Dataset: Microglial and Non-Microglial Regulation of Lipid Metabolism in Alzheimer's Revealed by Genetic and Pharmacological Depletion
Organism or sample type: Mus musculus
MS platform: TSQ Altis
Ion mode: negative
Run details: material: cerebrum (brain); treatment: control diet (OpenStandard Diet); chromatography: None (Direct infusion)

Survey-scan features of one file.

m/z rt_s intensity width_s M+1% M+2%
967.7 26 2.7e4 26 93 -
698.3 26 2.7e4 2 - -
954.4 26 2.6e4 23 - -
922.6 26 2.5e4 30 - -
646.0 26 2.4e4 23 - -
868.9 26 2.3e4 31 - -
983.1 26 2.3e4 24 - -
623.4 26 2.3e4 6 - -
627.5 26 2.2e4 6 - -
924.6 26 2.2e4 36 - -
856.4 26 2.2e4 23 - -
715.5 26 2.2e4 32 - -
991.7 26 2.1e4 35 - -
937.5 26 2.1e4 28 - -
692.5 26 2.1e4 5 - -
632.6 26 2.1e4 31 53 -
801.6 26 2.0e4 25 - -
607.4 26 2.0e4 12 - -
640.6 26 1.9e4 31 - -
936.7 26 1.8e4 26 - -
636.3 26 1.7e4 6 - -
653.5 26 1.6e4 7 - -
661.3 26 1.6e4 35 - -
939.0 26 1.1e4 26 - -
720.6 27 8.4e4 30 - -
850.9 27 5.3e4 25 - -
710.3 27 3.9e4 31 - -
904.6 27 3.8e4 31 83 -
665.4 27 3.2e4 32 - -
610.3 27 3.1e4 25 - -
725.5 27 3.0e4 23 - -
957.3 27 2.9e4 26 - -
667.4 27 2.9e4 30 - -
756.5 27 2.7e4 26 - -
854.6 27 2.7e4 33 - -
849.4 27 2.2e4 24 - -
853.8 27 2.1e4 30 - -
918.9 27 2.1e4 23 - -
972.8 27 2.0e4 30 - -
614.4 27 2.0e4 34 - -
